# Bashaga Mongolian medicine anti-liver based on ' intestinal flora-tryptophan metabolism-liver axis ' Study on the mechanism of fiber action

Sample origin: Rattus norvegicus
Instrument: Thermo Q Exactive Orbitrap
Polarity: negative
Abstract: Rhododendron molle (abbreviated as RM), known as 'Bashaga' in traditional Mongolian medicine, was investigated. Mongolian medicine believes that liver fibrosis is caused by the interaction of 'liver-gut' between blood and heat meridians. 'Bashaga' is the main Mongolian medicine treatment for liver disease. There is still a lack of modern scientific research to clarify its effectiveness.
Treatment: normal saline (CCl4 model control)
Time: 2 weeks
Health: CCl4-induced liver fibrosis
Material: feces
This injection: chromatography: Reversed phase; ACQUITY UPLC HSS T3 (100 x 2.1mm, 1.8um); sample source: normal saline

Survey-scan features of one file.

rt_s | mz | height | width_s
550 | 356.0472 | 4.4e4 | 21
550 | 395.1529 | 3.9e4 | 9
550 | 217.8776 | 3.5e4 | 15
550 | 219.8718 | 3.5e4 | 27
550 | 495.3152 | 3.2e4 | 15
550 | 337.8612 | 3.0e4 | 51
550 | 154.0360 | 2.7e4 | 19
550 | 224.8032 | 2.5e4 | 42
550 | 138.9057 | 2.2e4 | 21
550 | 186.9331 | 2.1e4 | 19
552 | 218.8760 | 2.7e5 | 11
552 | 194.9051 | 2.5e5 | 9
552 | 119.9457 | 2.4e5 | 11
552 | 118.9256 | 2.3e5 | 17
552 | 146.9225 | 1.8e5 | 64
552 | 609.2521 | 1.4e5 | 8
552 | 138.8889 | 1.2e5 | 13
552 | 213.8825 | 1.2e5 | 11
552 | 189.8609 | 1.2e5 | 13
552 | 258.9157 | 1.1e5 | 70
552 | 467.3150 | 1.0e5 | 9
552 | 220.8725 | 1.0e5 | 11
552 | 147.9618 | 9.2e4 | 11
552 | 586.2273 | 9.2e4 | 8
552 | 169.8330 | 7.7e4 | 11
552 | 191.8573 | 7.6e4 | 9
552 | 186.8633 | 7.3e4 | 6
552 | 167.8358 | 7.1e4 | 17
552 | 157.9696 | 6.6e4 | 15
552 | 116.9232 | 6.3e4 | 38
552 | 180.8392 | 6.2e4 | 8
552 | 541.3204 | 6.0e4 | 11
552 | 115.9151 | 5.4e4 | 19
552 | 472.8336 | 5.0e4 | 21
552 | 190.8582 | 4.6e4 | 6
552 | 197.9057 | 3.8e4 | 23
552 | 117.0181 | 3.5e4 | 9
552 | 126.8798 | 3.5e4 | 19
552 | 342.8545 | 2.0e4 | 27
552 | 251.0924 | 1.9e4 | 15
554 | 118.8985 | 3.1e5 | 13
554 | 134.8640 | 2.4e5 | 17
554 | 602.2910 | 2.3e5 | 8
554 | 589.3032 | 2.0e5 | 6
554 | 152.8855 | 1.8e5 | 11
554 | 592.2623 | 1.6e5 | 8
554 | 622.2038 | 1.6e5 | 11
554 | 148.9691 | 1.5e5 | 8
554 | 466.3314 | 1.3e5 | 9
554 | 120.8955 | 1.1e5 | 13
554 | 321.2434 | 9.8e4 | 6
554 | 121.9428 | 8.4e4 | 8
554 | 148.9177 | 8.1e4 | 70
554 | 657.2190 | 7.2e4 | 8
554 | 163.9126 | 6.7e4 | 108
554 | 151.8886 | 6.0e4 | 11
554 | 170.8866 | 5.0e4 | 15
554 | 249.9967 | 4.6e4 | 15
554 | 663.3563 | 4.4e4 | 15
554 | 643.4208 | 4.4e4 | 17
554 | 137.0094 | 4.1e4 | 15
554 | 539.3019 | 3.8e4 | 13
554 | 191.9314 | 3.8e4 | 26
554 | 207.1022 | 3.6e4 | 15
554 | 171.0654 | 1.8e4 | 26
556 | 469.2572 | 2.3e5 | 17
556 | 390.1608 | 1.1e5 | 11
556 | 356.2806 | 1.1e5 | 11
556 | 538.3230 | 8.7e4 | 13
556 | 605.4423 | 8.1e4 | 53
556 | 463.3430 | 6.8e4 | 9
556 | 437.3272 | 6.7e4 | 19
556 | 350.2701 | 6.5e4 | 12
556 | 426.1375 | 4.8e4 | 19
556 | 511.3062 | 4.5e4 | 17
556 | 499.3095 | 3.4e4 | 11
556 | 461.3639 | 3.1e4 | 19
556 | 146.9264 | 2.1e4 | 34
559 | 521.3330 | 3.9e5 | 9
559 | 475.3427 | 3.2e5 | 9
559 | 594.3776 | 1.5e5 | 8
559 | 415.1792 | 1.2e5 | 6
559 | 429.3008 | 4.8e4 | 6
559 | 351.1268 | 3.7e4 | 10
559 | 239.9032 | 3.5e4 | 14
559 | 519.0727 | 3.2e4 | 9
559 | 177.9077 | 2.4e4 | 15
561 | 440.1190 | 2.3e5 | 8
561 | 283.2278 | 2.1e5 | 10
561 | 459.3118 | 1.9e5 | 8
561 | 547.3487 | 1.6e5 | 8
561 | 621.4003 | 1.4e5 | 8
561 | 442.1158 | 1.3e5 | 8
561 | 106.0398 | 1.2e5 | 8
561 | 637.4680 | 3.7e4 | 42
561 | 261.8511 | 2.6e4 | 19
561 | 474.8341 | 2.4e4 | 42
563 | 222.8294 | 9.4e4 | 17
563 | 219.8449 | 8.1e4 | 17
563 | 452.2784 | 7.4e4 | 21
563 | 201.8584 | 6.0e4 | 21
563 | 533.3844 | 3.6e4 | 21
563 | 176.8362 | 3.0e4 | 12
563 | 226.8238 | 2.9e4 | 14
563 | 538.4227 | 2.7e4 | 14
563 | 249.8487 | 2.4e4 | 8
563 | 217.9006 | 2.3e4 | 19
563 | 241.7930 | 2.2e4 | 8
563 | 121.9034 | 2.1e4 | 10
563 | 390.8703 | 2.0e4 | 12
563 | 200.8506 | 1.9e4 | 14
565 | 413.3063 | 2.7e5 | 8
565 | 207.8362 | 1.4e5 | 21
565 | 205.8390 | 1.4e5 | 21
565 | 125.8720 | 1.3e5 | 17
565 | 217.8650 | 7.8e4 | 17
565 | 119.9063 | 6.3e4 | 17
565 | 481.3537 | 5.5e4 | 17
565 | 714.4705 | 5.1e4 | 25
565 | 437.3544 | 4.6e4 | 10
565 | 232.8585 | 4.6e4 | 19
565 | 161.8489 | 4.0e4 | 14
565 | 242.8874 | 3.8e4 | 12
565 | 252.9161 | 3.8e4 | 12
565 | 358.8414 | 3.3e4 | 25
565 | 244.0042 | 3.0e4 | 10
565 | 259.8775 | 2.6e4 | 10
565 | 355.8492 | 2.4e4 | 34
565 | 542.8214 | 1.9e4 | 14
567 | 173.9253 | 1.9e5 | 38
567 | 163.8964 | 1.1e5 | 19
567 | 447.3478 | 9.1e4 | 8
567 | 221.8420 | 5.3e4 | 14
567 | 222.8404 | 5.2e4 | 19
567 | 209.8332 | 4.7e4 | 17
567 | 165.8935 | 4.4e4 | 19
567 | 606.4454 | 3.8e4 | 25
567 | 174.8630 | 3.7e4 | 31
567 | 212.9104 | 3.3e4 | 12
567 | 206.8240 | 2.9e4 | 12
567 | 389.9215 | 2.6e4 | 14
567 | 215.9933 | 2.5e4 | 21
567 | 161.0095 | 2.0e4 | 40
567 | 214.8587 | 2.0e4 | 10
567 | 174.9255 | 2.0e4 | 8
569 | 284.8412 | 5.9e4 | 17
569 | 435.3122 | 5.6e4 | 14
569 | 225.8968 | 5.3e4 | 17
569 | 115.9161 | 3.5e4 | 12
569 | 130.0399 | 3.0e4 | 29
569 | 198.8638 | 3.0e4 | 14
571 | 403.2853 | 3.5e5 | 8
571 | 433.3322 | 2.3e5 | 10
571 | 106.0398 | 1.8e5 | 6
571 | 231.9431 | 4.8e4 | 19
571 | 426.8285 | 3.7e4 | 12
571 | 521.2937 | 3.1e4 | 25
571 | 428.8709 | 2.1e4 | 19
571 | 297.8273 | 1.1e4 | 14
573 | 505.2265 | 3.9e5 | 6
573 | 593.3695 | 2.5e5 | 8
573 | 455.3168 | 2.5e5 | 8
573 | 473.2885 | 2.3e5 | 6
573 | 427.2828 | 2.1e5 | 11
573 | 490.2787 | 1.9e5 | 6
573 | 494.2972 | 6.3e4 | 42
573 | 326.8298 | 3.8e4 | 11
573 | 496.3285 | 3.4e4 | 15
573 | 561.2808 | 1.5e4 | 30
575 | 471.3110 | 3.6e5 | 9
575 | 488.1638 | 2.2e5 | 9
575 | 436.1920 | 1.5e5 | 9
575 | 452.1873 | 1.5e5 | 7
575 | 451.2007 | 9.4e4 | 7
575 | 301.0331 | 7.1e4 | 21
575 | 451.1793 | 4.6e4 | 13
575 | 698.9096 | 3.9e4 | 96
575 | 603.4260 | 3.6e4 | 45
575 | 527.3040 | 2.9e4 | 49
575 | 269.2123 | 2.5e4 | 11
577 | 411.8808 | 6.7e4 | 61
577 | 382.2965 | 6.5e4 | 9
577 | 512.3051 | 5.3e4 | 11
577 | 413.1238 | 3.6e4 | 11
577 | 537.9006 | 2.3e4 | 13
577 | 509.2916 | 1.2e4 | 23
580 | 436.3513 | 3.5e5 | 15
580 | 618.1908 | 2.9e5 | 9
580 | 616.1939 | 2.9e5 | 9
580 | 150.8885 | 2.5e5 | 21
580 | 118.9256 | 2.1e5 | 27
580 | 471.3249 | 2.0e5 | 6
580 | 192.9281 | 1.8e5 | 80
580 | 564.3388 | 1.8e5 | 11
580 | 138.8889 | 1.4e5 | 19
580 | 321.0435 | 1.1e5 | 11
580 | 328.9037 | 1.0e5 | 51
580 | 535.2725 | 8.8e4 | 6
580 | 152.8855 | 7.4e4 | 19
580 | 147.9619 | 7.0e4 | 15
580 | 189.8608 | 6.6e4 | 17
580 | 523.3074 | 6.4e4 | 24
580 | 120.8954 | 6.2e4 | 19
580 | 384.9355 | 5.0e4 | 11
580 | 220.8725 | 4.9e4 | 15
580 | 146.9711 | 4.8e4 | 11
580 | 497.3280 | 4.2e4 | 13
580 | 151.8887 | 4.0e4 | 15
580 | 102.9322 | 4.0e4 | 11
580 | 431.1926 | 3.6e4 | 11
580 | 149.0094 | 3.3e4 | 13
580 | 119.8987 | 3.3e4 | 15
580 | 227.9347 | 3.2e4 | 26
580 | 165.9282 | 3.2e4 | 15
580 | 462.8784 | 2.9e4 | 17
580 | 134.9355 | 2.8e4 | 15
580 | 390.8709 | 1.6e4 | 9
580 | 406.0216 | 1.5e4 | 19
580 | 605.4787 | 1.4e4 | 24
582 | 118.8984 | 1.5e5 | 21
582 | 394.8906 | 1.1e5 | 55
582 | 148.9690 | 1.1e5 | 11
582 | 396.8910 | 8.5e4 | 45
582 | 134.8880 | 8.1e4 | 11
582 | 194.9235 | 8.1e4 | 55
582 | 180.8392 | 7.0e4 | 15
582 | 461.3273 | 6.6e4 | 21
582 | 260.9162 | 5.6e4 | 49
582 | 162.9127 | 4.6e4 | 15
582 | 148.9380 | 4.0e4 | 17
582 | 452.9227 | 3.9e4 | 13
582 | 249.9964 | 3.8e4 | 15
582 | 270.7784 | 3.3e4 | 17
582 | 213.0149 | 3.3e4 | 13
582 | 525.2883 | 2.9e4 | 15
582 | 100.9245 | 2.1e4 | 45
582 | 262.9117 | 1.4e4 | 34
584 | 396.1165 | 2.9e5 | 6
584 | 371.1529 | 2.7e5 | 9
584 | 356.2055 | 2.2e5 | 9
584 | 375.1482 | 1.8e5 | 9
584 | 398.1133 | 1.2e5 | 6
584 | 326.9032 | 1.1e5 | 66
584 | 365.2367 | 8.5e4 | 13
584 | 438.0587 | 8.4e4 | 9
584 | 407.2023 | 7.5e4 | 13
584 | 354.1502 | 5.8e4 | 13
584 | 459.3479 | 5.6e4 | 13
584 | 115.9151 | 5.1e4 | 27
584 | 444.3123 | 4.8e4 | 13
584 | 145.9301 | 4.0e4 | 11
584 | 328.0521 | 3.6e4 | 13
584 | 157.9302 | 3.2e4 | 76
584 | 134.8520 | 1.5e4 | 17
586 | 285.2435 | 3.2e5 | 9
586 | 607.4576 | 2.5e5 | 13
586 | 499.3098 | 8.0e4 | 19
586 | 639.4838 | 7.9e4 | 15
586 | 440.0559 | 5.6e4 | 11
586 | 479.2835 | 4.8e4 | 51
586 | 629.4391 | 4.5e4 | 13
586 | 535.4003 | 4.2e4 | 19
586 | 219.8717 | 2.3e4 | 9
588 | 514.1110 | 3.4e5 | 9
588 | 571.2888 | 2.9e5 | 21
588 | 507.2726 | 1.4e5 | 11
588 | 609.4736 | 1.2e5 | 9
588 | 461.3637 | 4.9e4 | 9
588 | 343.8933 | 3.8e4 | 23
588 | 760.5564 | 3.5e4 | 11
588 | 345.8939 | 3.4e4 | 38
588 | 353.2313 | 3.1e4 | 13
588 | 177.0912 | 2.4e4 | 30
588 | 129.0545 | 2.4e4 | 66
588 | 180.9886 | 2.3e4 | 19
588 | 167.8357 | 2.2e4 | 26
588 | 113.0231 | 1.2e4 | 17
590 | 473.2911 | 1.2e5 | 13
590 | 338.2703 | 5.5e4 | 15
590 | 157.8619 | 3.9e4 | 15
590 | 225.1491 | 3.9e4 | 53
590 | 124.8900 | 3.2e4 | 21
590 | 221.8420 | 2.7e4 | 23
590 | 180.9995 | 2.3e4 | 19
590 | 481.8687 | 2.2e4 | 15
592 | 412.1046 | 1.1e5 | 6
592 | 257.8192 | 4.0e4 | 17
592 | 218.8244 | 3.2e4 | 9
592 | 161.8488 | 3.0e4 | 15
592 | 337.8612 | 2.8e4 | 10
592 | 286.8407 | 2.7e4 | 32
592 | 384.7662 | 2.5e4 | 46
592 | 131.0702 | 2.2e4 | 38
592 | 146.9264 | 2.2e4 | 22
595 | 356.1297 | 3.4e5 | 9
595 | 346.1008 | 2.0e5 | 9
595 | 481.2995 | 1.1e5 | 25
595 | 327.2905 | 8.5e4 | 10
595 | 473.3634 | 5.4e4 | 19
595 | 415.3222 | 4.6e4 | 6
595 | 163.8460 | 3.3e4 | 13
595 | 348.8124 | 2.1e4 | 15
595 | 157.0108 | 2.0e4 | 13
597 | 132.9223 | 3.8e5 | 53
597 | 129.9352 | 1.1e5 | 74
597 | 509.2886 | 1.0e5 | 8
597 | 155.8646 | 1.0e5 | 30
597 | 209.9184 | 1.0e5 | 80
597 | 234.8196 | 1.0e5 | 23
597 | 207.8361 | 9.6e4 | 19
597 | 215.8680 | 7.7e4 | 19
597 | 127.8691 | 6.0e4 | 17
597 | 217.8650 | 4.8e4 | 21
597 | 224.8265 | 4.1e4 | 19
597 | 519.2781 | 4.0e4 | 21
597 | 225.8969 | 3.8e4 | 19
597 | 246.8636 | 2.8e4 | 28
597 | 143.9379 | 2.7e4 | 17
597 | 235.8197 | 2.5e4 | 13
597 | 318.8746 | 2.4e4 | 23
597 | 126.8798 | 1.2e4 | 10
599 | 119.9063 | 5.9e4 | 19
599 | 255.8221 | 4.4e4 | 25
599 | 230.9007 | 3.4e4 | 32
599 | 209.8333 | 3.4e4 | 17
599 | 115.8859 | 2.9e4 | 40
599 | 252.9162 | 2.6e4 | 8
599 | 153.8989 | 2.5e4 | 19
599 | 280.9829 | 2.4e4 | 48
599 | 115.9536 | 2.4e4 | 15
599 | 401.8988 | 1.3e4 | 15
601 | 434.2733 | 3.6e5 | 8
601 | 378.3013 | 1.6e5 | 10
601 | 163.8964 | 9.1e4 | 23
601 | 431.3165 | 8.0e4 | 10
601 | 475.3430 | 4.2e4 | 12
601 | 428.8705 | 2.3e4 | 19
603 | 365.2306 | 9.2e4 | 8
603 | 447.3478 | 7.2e4 | 23
603 | 426.8284 | 3.5e4 | 19
603 | 171.9460 | 3.5e4 | 21
603 | 525.3249 | 3.1e4 | 10
603 | 146.9265 | 2.6e4 | 17
603 | 237.8390 | 2.6e4 | 25
603 | 215.9934 | 2.2e4 | 25
605 | 512.1353 | 2.4e5 | 6
605 | 327.2330 | 2.2e5 | 6
605 | 106.0398 | 1.7e5 | 6
605 | 306.8231 | 4.7e4 | 27
605 | 363.9099 | 3.8e4 | 55
605 | 390.8706 | 3.1e4 | 25
605 | 202.8567 | 2.8e4 | 36
605 | 430.8713 | 2.6e4 | 23
605 | 203.9039 | 1.1e4 | 17
607 | 495.2787 | 1.9e5 | 21
607 | 274.8854 | 5.1e4 | 57
607 | 257.8565 | 3.9e4 | 23
607 | 297.9227 | 3.8e4 | 15
607 | 338.7607 | 3.2e4 | 26
607 | 438.9322 | 3.1e4 | 9
607 | 200.8507 | 2.9e4 | 19
609 | 491.2473 | 3.2e5 | 8
609 | 372.1165 | 1.6e5 | 6
609 | 235.8436 | 5.3e4 | 42
609 | 191.1070 | 5.1e4 | 62
609 | 215.0012 | 4.3e4 | 34
609 | 195.1385 | 4.2e4 | 13
609 | 378.7534 | 2.9e4 | 23
609 | 199.8897 | 1.4e4 | 38
609 | 250.1446 | 1.4e4 | 23
609 | 826.5608 | 1.2e4 | 17
611 | 382.1453 | 2.9e5 | 9
611 | 469.2572 | 1.4e5 | 21
611 | 461.3639 | 1.4e5 | 15
611 | 438.1200 | 1.3e5 | 9
611 | 352.2856 | 8.5e4 | 9
611 | 123.9008 | 8.0e4 | 11
611 | 174.8862 | 7.5e4 | 47
611 | 189.8502 | 5.1e4 | 23
611 | 218.8525 | 4.9e4 | 23
611 | 116.9609 | 4.5e4 | 32
611 | 543.3355 | 4.0e4 | 13
611 | 277.9064 | 3.9e4 | 40
611 | 208.8244 | 3.7e4 | 15
611 | 227.9061 | 3.6e4 | 19
611 | 291.8754 | 3.4e4 | 23
611 | 213.0147 | 3.2e4 | 38
611 | 258.8448 | 2.7e4 | 23
611 | 189.9308 | 1.8e4 | 17
611 | 415.8767 | 1.6e4 | 27
611 | 138.9092 | 1.6e4 | 21
613 | 429.1950 | 1.5e5 | 6
613 | 106.0397 | 1.1e5 | 11
613 | 293.2123 | 7.1e4 | 8
613 | 257.8463 | 6.6e4 | 66
613 | 307.8560 | 5.8e4 | 13
613 | 413.8813 | 5.8e4 | 63
613 | 299.9189 | 3.7e4 | 11
613 | 507.3144 | 3.7e4 | 28
613 | 587.4309 | 3.6e4 | 53
